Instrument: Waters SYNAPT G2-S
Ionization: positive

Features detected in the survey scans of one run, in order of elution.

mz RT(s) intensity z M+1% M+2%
271.227 1001 7.6e3 - - -
885.767 1004 2.1e4 - - -
905.687 1004 1.9e4 1 53 -
237.222 1004 1.6e4 - - -
219.211 1004 1.5e4 - - -
467.446 1004 1.3e4 - - -
559.472 1004 1.3e4 - - -
889.721 1004 1.3e4 - - -
297.242 1004 1.0e4 - - -
300.262 1004 1.0e4 - - -
838.750 1004 9.9e3 - - -
214.090 1004 7.0e3 - - -
121.102 1004 6.6e3 - - -
258.098 1004 6.6e3 - - -
106.037 1004 6.1e3 - - -
1107.896 1007 1.9e4 - - -
493.462 1007 1.7e4 - - -
717.674 1007 1.2e4 - - -
852.767 1010 8.4e3 - - -
915.741 1013 7.4e3 - - -
705.675 1017 1.5e4 - - -
975.819 1017 9.9e3 - - -
731.691 1017 9.8e3 - - -
537.457 1020 1.6e4 - - -
481.461 1020 1.4e4 - - -
507.477 1020 1.2e4 - - -
325.274 1023 1.9e4 - - -
912.798 1023 1.8e4 - - -
287.237 1023 1.6e4 - - -
719.690 1023 1.1e4 - - -
563.575 1029 2.1e4 - - -
709.598 1033 2.0e4 - - -
892.806 1033 1.6e4 - - -
289.253 1033 1.1e4 - - -
957.787 1036 1.4e4 - - -
973.757 1036 1.3e4 - - -
615.534 1039 1.7e4 - - -
509.491 1039 1.1e4 - - -
149.133 1039 6.3e3 - - -
878.855 1046 1.7e4 - - -
617.623 1049 1.7e4 - - -
655.568 1049 8.3e3 - - -
914.887 1052 1.5e4 - - -
912.809 1052 1.5e4 - - -
535.507 1058 2.2e4 - - -
411.396 1058 1.9e4 - - -
689.993 1058 6.4e3 - - -
523.507 1061 1.2e4 - - -
135.117 1061 8.8e3 - - -
657.580 1064 1.5e4 - - -
549.523 1064 1.3e4 - - -
603.569 1064 9.3e3 - - -
645.581 1071 1.8e4 - - -
823.679 1071 7.9e3 - - -
970.878 1075 1.5e4 - - -
391.284 1075 7.3e3 - - -
605.585 1081 1.9e4 1 45 -
1005.825 1081 1.2e4 - - -
589.591 1081 8.9e3 - - -
977.849 1087 1.9e4 - - -
673.613 1087 1.6e4 - - -
998.909 1087 1.3e4 - - -
439.414 1090 2.0e4 - - -
701.644 1090 1.9e4 - - -
339.111 1090 7.2e3 - - -
621.615 1104 2.2e4 - - -
453.430 1110 2.0e4 - - -
1054.972 1113 2.2e4 - - -
729.675 1113 1.4e4 - - -
653.571 1113 1.2e4 - - -
798.741 1119 1.4e4 - - -
358.368 1122 8.1e3 - - -
258.279 1122 7.8e3 - - -
757.706 1125 1.5e4 - - -
785.735 1125 1.5e4 - - -
581.540 1125 8.1e3 - - -
164.079 1128 1.0e4 - - -
283.282 1128 8.5e3 - - -
563.538 1133 1.2e4 - - -
823.677 1133 7.9e3 - - -
787.751 1136 2.1e4 - - -
532.384 1136 1.6e4 - - -
311.165 1139 2.1e4 - - -
432.280 1139 1.7e4 - - -
476.307 1142 1.9e4 - - -
827.782 1142 1.2e4 - - -
223.064 1142 9.4e3 - - -
305.247 1142 7.8e3 - - -
1041.913 1145 1.9e4 - - -
371.228 1145 1.8e4 - - -
576.410 1145 1.6e4 - - -
228.105 1145 1.3e4 - - -
415.255 1145 1.3e4 - - -
488.358 1145 1.2e4 - - -
812.681 1145 7.6e3 - - -
336.326 1145 7.2e3 - - -
230.247 1148 2.1e4 - - -
789.767 1148 2.1e4 - - -
134.979 1148 1.8e4 - - -
1039.955 1148 1.8e4 - - -
1055.929 1148 1.4e4 - - -
593.943 1148 7.5e3 - - -
865.724 1148 7.4e3 - - -
1101.047 1151 2.1e4 - - -
428.373 1151 1.6e4 - - -
520.332 1151 1.4e4 - - -
620.435 1151 1.4e4 - - -
402.357 1151 1.2e4 - - -
643.525 1151 9.5e3 - - -
645.967 1151 8.0e3 - - -
660.485 1151 8.0e3 - - -
388.394 1151 7.9e3 - - -
1095.961 1154 1.9e4 - - -
1050.020 1154 1.6e4 - - -
827.655 1154 1.2e4 1 60 -
304.301 1154 1.2e4 - - -
455.315 1154 1.2e4 - - -
312.363 1154 1.1e4 - - -
748.034 1154 1.1e4 - - -
813.637 1154 1.0e4 - - -
652.411 1154 9.6e3 - - -
459.279 1154 9.4e3 - - -
924.748 1154 9.3e3 - - -
921.727 1154 9.3e3 - - -
667.979 1154 8.9e3 - - -
832.684 1154 8.8e3 - - -
696.435 1154 8.7e3 - - -
704.509 1154 8.7e3 - - -
818.669 1154 8.5e3 - - -
884.717 1154 8.4e3 - - -
712.005 1154 8.2e3 - - -
469.330 1154 8.1e3 - - -
740.463 1154 8.0e3 - - -
689.992 1154 7.9e3 - - -
682.496 1154 7.6e3 - - -
789.630 1154 7.5e3 - - -
881.700 1154 7.4e3 - - -
571.426 1154 7.4e3 - - -
787.618 1154 6.9e3 - - -
969.823 1154 6.5e3 - - -
1069.944 1157 1.5e4 - - -
305.157 1157 1.4e4 - - -
769.545 1157 1.1e4 2 88 -
733.518 1157 1.0e4 - - -
896.718 1157 9.9e3 - - -
349.183 1157 9.1e3 - - -
104.108 1157 8.9e3 - - -
784.488 1157 8.4e3 - - -
791.558 1157 8.0e3 - - -
868.686 1157 7.7e3 - - -
839.653 1157 7.7e3 - - -
828.515 1157 7.5e3 - - -
853.668 1157 7.2e3 - - -
872.540 1157 6.8e3 - - -
118.123 1157 6.4e3 - - -
511.326 1162 2.1e4 2 49 -
489.314 1162 1.7e4 - - -
226.952 1162 1.6e4 - - -
158.964 1162 1.5e4 - - -
467.300 1162 1.0e4 - - -
480.800 1162 1.0e4 - - -
502.813 1162 9.0e3 2 91 -
458.787 1162 8.8e3 - - -
409.182 1162 7.9e3 - - -
436.774 1162 7.7e3 - - -
524.827 1162 7.4e3 - - -
547.337 1162 6.6e3 - - -
599.379 1165 2.2e4 2 58 -
90.977 1165 2.0e4 - - -
621.391 1165 1.7e4 2 62 -
464.334 1165 1.5e4 2 52 -
643.405 1165 1.3e4 2 62 -
665.418 1165 1.0e4 2 64 -
687.431 1165 7.4e3 - - -
717.465 1165 4.9e3 - - -
709.945 1168 3.5e3 - - -
196.181 1171 7.9e3 - - -
288.922 1171 5.5e3 - - -
179.129 1171 5.2e3 - - -
220.935 1171 2.9e3 - - -
208.181 1177 2.1e3 - - -
233.176 1177 1.8e3 - - -
